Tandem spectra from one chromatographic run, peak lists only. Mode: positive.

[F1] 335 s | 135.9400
73.0653 100
90.9479 44
72.9376 35
89.0600 23
118.9425 17
56.9429 15
74.9532 11
74.0686 7
81.0704 4
59.0498 2
91.0547 2

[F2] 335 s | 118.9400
91.0545 100
72.9376 23
90.9478 16
56.9428 7
118.9426 5
78.9974 5
77.0237 4
97.0078 4
108.1250 4
92.0578 3
74.9536 3
64.0866 3
51.9569 2

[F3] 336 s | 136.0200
73.0653 100
90.9479 91
136.0211 71
72.9376 60
118.9426 37
56.9428 32
74.9534 30
89.0602 20
74.0686 18
79.0547 5
117.9589 4
117.9885 4

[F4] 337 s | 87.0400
70.0657 100
59.0497 37
72.9380 16

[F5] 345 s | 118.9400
91.0545 100
72.9375 26
90.9478 17
78.9974 12
102.0131 6
118.9428 6
97.0078 5
100.1123 4
56.9428 3
77.0232 3
101.0599 3
105.9922 3
57.0704 3

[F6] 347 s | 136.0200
73.0652 100
136.0211 66
72.9376 62
90.9479 62
56.9428 31
74.9531 30
118.9424 28
89.0600 23
74.0686 12
81.0705 4
55.9350 2
62.9463 2
59.0496 2
111.8447 2

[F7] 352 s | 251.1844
149.0228 100
59.0498 33
120.0568 19
194.9402 6
101.0602 6
150.0264 5
98.9843 5
233.1902 4
177.0540 4
90.0215 3
145.9521 3
88.0762 3
107.0853 3

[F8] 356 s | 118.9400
91.0545 100
72.9375 33
90.9479 25
118.9427 7
56.9429 6
78.9976 6
102.0134 5
100.1123 5
97.0078 4
76.0260 3
79.0550 3
74.9535 3
101.0605 3
98.1207 2
66.0474 2
85.9450 2
50.0435 2

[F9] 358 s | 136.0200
73.0652 100
72.9376 67
90.9479 65
136.0214 54
118.9426 37
56.9428 36
74.9532 35
89.0600 19
74.0686 16
64.0637 4
69.9291 3

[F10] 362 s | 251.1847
149.0229 100
59.0498 38
120.0571 24
98.9843 14
101.0597 7
177.0542 5
194.9399 4
162.0983 4
205.0160 4
150.0275 3
148.8172 3
165.9348 3
137.9470 3
158.1022 3
73.0466 2

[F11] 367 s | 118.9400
91.0546 100
72.9376 29
90.9481 17
78.9976 5
102.0133 4
100.1123 4
77.0233 4
56.9428 4
57.0704 3
92.0581 3
113.9644 3
95.0336 3
73.0654 3
97.0077 2
79.0549 2
104.9044 2

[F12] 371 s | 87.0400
70.0656 100
59.0498 19
56.9654 19

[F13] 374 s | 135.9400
73.0653 100
72.9375 33
90.9481 25
89.0603 9
56.9427 8
74.9531 8
118.9430 7
69.9757 4
52.0287 4

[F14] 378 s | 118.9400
91.0545 100
72.9375 25
90.9480 22
56.9428 11
118.9429 9
102.0133 7
78.9975 5
100.1122 4
79.0547 3
97.0079 3
77.0232 3
94.0362 2
79.9582 2
95.0334 2
58.0659 2

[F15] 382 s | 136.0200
73.0653 100
90.9479 75
136.0214 72
72.9377 59
56.9429 41
74.9532 34
118.9426 18
74.0686 11
89.0600 11
90.0248 10
113.9378 9
72.9201 8
79.9966 7
79.9861 6

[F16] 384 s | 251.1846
149.0229 100
59.0498 35
120.0569 18
98.9846 10
177.0536 6
150.0266 4
194.9408 4
163.0751 4
101.0600 4
162.0981 3
209.7547 3
72.9213 2
116.9908 2

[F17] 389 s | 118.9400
91.0545 100
72.9375 26
90.9479 24
102.0132 8
100.1124 5
118.9425 5
97.0076 5
78.9974 5
56.9427 5
74.9530 4
59.0493 4
57.0703 4
74.8860 3

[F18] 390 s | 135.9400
73.0653 100
90.9479 27
72.9376 23
89.0600 21
118.9424 11
74.0686 8
59.0498 5
56.9429 4
107.0490 4
74.9531 3
91.0542 3
81.0700 2

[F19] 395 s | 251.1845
149.0231 100
59.0498 35
120.0570 15
101.0601 9
98.9845 8
177.0545 4
194.9408 4
137.0956 3
162.1007 3
88.0761 2
57.0344 2
150.0270 2
152.1539 2
228.2702 2

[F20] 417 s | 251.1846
149.0229 100
59.0499 40
120.0573 13
101.0600 12
98.9847 7
177.0541 5
88.0761 4
113.9371 4
191.2255 3
140.0785 3
79.0589 3

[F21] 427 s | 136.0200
73.0653 100
136.0212 54
89.0599 22
74.0686 17
90.9479 17
72.9376 15
118.9427 8
74.9531 6
81.0704 3
90.0633 3
91.0546 3
56.9428 3

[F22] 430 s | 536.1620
299.0609 100
281.0511 32
149.0446 17
344.9778 12
359.0272 10
223.0627 9
79.9237 7
100.0578 7
73.0472 7
68.0570 6
50.0613 6

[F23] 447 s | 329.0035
98.9843 100
91.0546 25
75.0265 23
264.8719 14
149.0230 11
236.8775 9
246.8624 9
93.0370 8
117.0730 4
254.8872 4
114.0913 4
208.8822 3
226.8942 3
282.8839 2
287.0879 2
90.0236 2

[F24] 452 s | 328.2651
98.9843 100
75.0266 35
93.0370 15
264.8711 6
236.8763 5
304.2284 5
117.0732 4
246.8633 3
269.2882 3
90.0231 3
199.9640 3

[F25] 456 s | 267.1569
249.1112 100
267.1560 64
98.9843 28
159.0792 20
187.0752 12
189.0913 10
250.1154 5
219.1015 5
161.0957 4
131.0853 4
204.0778 4
101.0601 3
99.0443 3
121.1012 3
221.1155 3
149.0229 3
59.0497 3
90.0242 3

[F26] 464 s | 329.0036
98.9843 100
91.0544 29
75.0264 22
149.0230 15
114.0914 10
264.8727 8
246.8628 8
93.0368 4
311.0905 4
236.8765 4
117.0731 3
323.1688 3
208.8822 3
218.8676 2

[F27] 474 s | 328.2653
98.9844 100
75.0265 31
93.0369 12
264.8732 8
114.0913 4
59.0498 3
304.2290 3
117.0731 3
246.8618 2
125.0958 2

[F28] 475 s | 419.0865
108.0444 100
419.0872 14
326.0286 11
149.0236 8
80.0498 5
266.9593 4
109.0480 4
113.9358 3
90.0254 3
284.2741 2
259.1770 2
75.0266 2
82.0453 2

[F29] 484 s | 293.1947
157.0492 100
115.0391 19
101.0598 17
129.0180 15
275.1056 12
133.0494 7
105.0185 2
171.1383 2

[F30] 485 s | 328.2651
98.9844 100
75.0266 49
268.2624 40
211.0748 36
93.0370 15
253.0854 10
117.0730 10
304.2285 9
275.1073 4
286.2196 4
225.0909 3
264.8736 3
95.0859 3
269.1146 3
123.0808 2

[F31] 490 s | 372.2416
372.2422 100
101.0598 11
111.0439 9
129.0544 4
83.0494 3
263.1849 2
187.0956 2
291.6870 2
170.1663 2
171.0086 2
133.1012 2
239.7490 2
90.0242 2
73.0472 2
108.0444 2
72.0110 1

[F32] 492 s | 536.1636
299.0609 100
281.0497 55
149.0445 41
73.0473 14
344.9736 12
291.6801 10
167.0553 9
397.4115 9
351.8974 8
194.8851 8
137.1484 7
141.9973 7
210.8138 7
90.0247 6
54.0497 4

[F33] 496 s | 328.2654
75.0266 100
98.9844 88
93.0369 32
117.0732 17
304.2281 16
268.2623 9
286.2188 7
264.8735 4
95.0861 3
246.8629 3
296.2991 2
239.8726 2
76.0259 2
305.2325 2
82.0290 2

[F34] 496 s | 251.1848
149.0229 100
59.0498 54
101.0600 12
98.9843 11
156.9954 6
194.9403 5
120.0570 5
177.0541 5
93.0700 4
148.8181 4
150.0261 3
203.2301 3
116.0723 2
105.0702 2
88.0765 2
121.0282 2
57.0342 2
208.8622 2

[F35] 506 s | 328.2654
75.0266 100
98.9844 66
93.0369 35
117.0730 23
304.2283 20
286.2184 10
76.0260 2

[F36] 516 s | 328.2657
75.0266 100
98.9844 46
93.0369 34
117.0731 21
304.2292 19
286.2185 11
328.2672 5
305.2308 4
149.0236 2

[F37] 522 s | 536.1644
299.0605 100
149.0441 41
281.0495 41
344.9761 25
73.0472 21
167.0559 13
239.0936 10
221.0846 6
285.1965 6
328.0069 6
221.9849 6
363.6607 6
167.1333 6
132.9475 5

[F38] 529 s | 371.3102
268.2632 100
211.0755 28
101.0598 23
253.0850 21
295.1340 20
111.0444 19
269.2660 19
131.0491 10
199.0762 10
237.0907 8
129.0546 8
253.1221 7
241.0847 7
148.8111 7
195.1472 6
83.0498 6
357.2399 6
132.0568 6

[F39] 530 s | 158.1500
158.1535 100
102.0915 26
117.9594 17
128.9504 5
96.9610 5
135.9447 5
55.9349 5
95.0856 2
114.9710 2
76.9332 1
107.9503 1
57.0704 1
117.9345 1
135.9694 1
112.0825 1
72.9178 1
84.1041 1
71.0496 1

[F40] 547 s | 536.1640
299.0608 100
149.0445 45
281.0509 43
167.0553 29
344.9744 23
415.0389 12
455.7851 9
73.0474 8
239.0937 8
113.9376 7
300.0620 7
237.8663 7
375.4206 7
90.0226 6
363.3656 6
116.0400 6
113.0100 5
64.9932 5

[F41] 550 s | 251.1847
149.0229 100
59.0498 50
101.0599 14
98.9842 11
180.2212 4
162.1007 3
120.0567 3
81.0702 3
163.0747 3
129.8414 3
57.0338 2

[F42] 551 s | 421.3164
376.2586 100
149.0447 19
377.2634 18
376.3055 7
75.0265 5
235.0262 5
90.0258 4
127.1247 4
156.1037 4

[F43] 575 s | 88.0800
70.0656 100
72.0450 90
61.0289 54
60.0813 22

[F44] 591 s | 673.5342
75.0266 100
117.0729 37
304.2290 29
93.0368 23
286.2194 15
328.2643 10
455.7238 3
360.2365 3
167.1958 3
282.0961 3
396.1081 3
113.1081 3
257.0364 3
137.9552 2
133.0319 2

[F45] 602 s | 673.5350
75.0266 100
117.0730 41
93.0368 30
304.2294 25
286.2189 11
328.2660 10

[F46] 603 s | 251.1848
149.0230 100
59.0498 52
236.1559 17
101.0602 15
98.9845 10
209.1331 7
120.0572 5
184.1297 4
177.0575 4
103.8620 4
126.1201 3

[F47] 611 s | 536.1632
346.2752 100
328.2651 86
347.2791 27
329.2685 21
304.2289 14
117.0731 12
149.0235 10
299.0621 8
286.2195 7
149.0447 7
368.2588 4
424.3626 3
279.1584 3
186.2225 3
348.2771 3
468.3913 3
281.0512 3
177.0546 3

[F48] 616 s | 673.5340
75.0266 100
117.0730 37
93.0370 29
304.2300 21
286.2180 13
328.2674 4
455.7397 4

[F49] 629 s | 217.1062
217.1046 100
155.0698 73
173.0803 73
69.0704 36
111.0440 35
111.1170 21
83.0493 17
101.0601 6
199.0962 4
175.9754 4
89.0602 4
199.0096 4
129.0541 4
90.0243 3
83.0856 3
79.1071 3
55.0547 3
121.0148 3

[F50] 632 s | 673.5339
75.0265 100
117.0730 39
93.0369 28
304.2287 20
286.2187 14
328.2654 8

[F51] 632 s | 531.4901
186.2213 100
75.0265 13
185.1153 12
187.2255 10
348.7800 10
389.8451 9
190.9880 9
168.0255 9
113.9360 9
277.1494 9
300.7935 8
135.0015 8
182.9135 8
148.8162 7
193.8053 7
82.9373 7
62.0428 6
52.8989 5

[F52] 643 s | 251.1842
149.0228 100
59.0498 74
59.0522 11
120.0572 10
101.0597 7
113.9390 7
126.1445 7
117.0905 7
67.0237 6

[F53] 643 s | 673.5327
75.0266 100
117.0730 40
93.0369 33
304.2290 27
286.2184 17
328.2655 12
360.2359 2

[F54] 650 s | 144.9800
103.9558 100
121.9662 77
62.9297 18
131.9614 5
90.9542 4
100.1118 4

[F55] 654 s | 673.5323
75.0265 100
117.0730 40
93.0369 30
304.2294 22
286.2192 12
328.2651 8
89.0599 6
360.2376 2

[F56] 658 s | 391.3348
149.0228 100
75.0266 41
117.0730 20
304.2298 11
286.2195 8
93.0370 7
186.2224 6
283.1743 6
57.0706 6
278.7705 5
158.9931 5
63.0700 4
55.0117 4
64.0615 4

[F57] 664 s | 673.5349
75.0266 100
117.0730 40
93.0369 29
304.2296 24
328.2643 13
286.2187 12
360.2372 4

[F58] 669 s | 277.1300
157.0490 100
115.0392 20
129.0181 17
105.0184 4
133.0499 4
114.0916 3
161.9112 3
130.1753 3
63.9588 2

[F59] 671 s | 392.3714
149.0232 100
186.2210 54
150.0261 11
114.0914 8
220.0031 7
376.2584 7
177.9779 7
71.0861 6
182.0876 6
148.8152 6
79.0573 4

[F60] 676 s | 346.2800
75.0266 100
304.2291 68
286.2188 60
117.0730 29
93.0369 21
287.2221 10
305.2307 9
230.2111 2
242.2291 2

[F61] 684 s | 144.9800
103.9558 100
121.9661 83
62.9296 21
131.9609 4
69.0455 4

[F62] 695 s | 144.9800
103.9558 100
121.9660 89
62.9296 20
131.9625 6
144.9824 3
113.9315 3
119.9092 2
63.9771 2

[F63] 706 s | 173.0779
173.0781 100
149.0234 14
135.1014 8
114.0914 6
113.9375 6
117.1035 6
94.1036 5

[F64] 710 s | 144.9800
103.9558 100
121.9661 83
62.9297 18
131.9615 8
100.1124 3
144.9816 3

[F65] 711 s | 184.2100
167.0994 100
143.0631 72
69.0453 28
75.0266 24
93.0369 8
169.0790 7
69.0704 4
117.9797 3
97.1015 2
83.0860 2

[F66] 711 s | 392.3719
186.2211 100
149.0230 94
114.0912 11
376.2593 10
75.0267 7
57.0706 7
148.8186 7
117.0731 5
90.0269 5
109.1100 5

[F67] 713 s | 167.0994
167.0990 100
149.0230 47
111.0207 26
89.0599 11
73.0653 11
151.0963 10
72.9182 7
106.9705 7
84.9839 5

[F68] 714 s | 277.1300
157.0492 100
129.0181 19
115.0390 13
133.0492 11
158.0524 4
263.8408 3
90.0222 3

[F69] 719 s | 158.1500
158.1537 100
102.0916 33
117.9590 7
98.9029 5
63.8961 5
57.0702 4

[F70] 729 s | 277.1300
157.0490 100
115.0389 21
129.0181 18
133.0492 7
158.0527 5
223.7772 4
224.8307 4
90.0253 4
232.9041 4
105.0186 4
153.9307 4
72.0605 3

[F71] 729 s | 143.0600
143.0632 100
69.0452 41
75.0266 15
93.0370 6
90.0235 5
111.1450 4
63.9171 4
63.0471 3

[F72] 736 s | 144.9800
103.9557 100
121.9660 71
62.9297 17
131.9617 6
100.1126 2

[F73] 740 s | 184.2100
167.0994 100
143.0632 63
75.0265 26
69.0453 24
93.0368 13
169.0792 8
69.0703 5
83.0859 3

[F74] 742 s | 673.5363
75.0265 100
117.0728 44
304.2300 28
93.0371 27
286.2184 9
455.7419 8
530.3103 5
328.2669 5
594.6772 5
323.1369 5
498.9689 4
478.5023 4
62.8904 4
93.9523 4
153.8130 4

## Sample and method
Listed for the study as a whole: Bacteria, Fungi
Mass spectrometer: Q Exactive Plus
Preparation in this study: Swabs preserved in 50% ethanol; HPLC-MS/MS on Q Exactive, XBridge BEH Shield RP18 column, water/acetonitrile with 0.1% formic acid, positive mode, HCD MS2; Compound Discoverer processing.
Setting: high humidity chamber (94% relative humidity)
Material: building material coupon swab
Dataset: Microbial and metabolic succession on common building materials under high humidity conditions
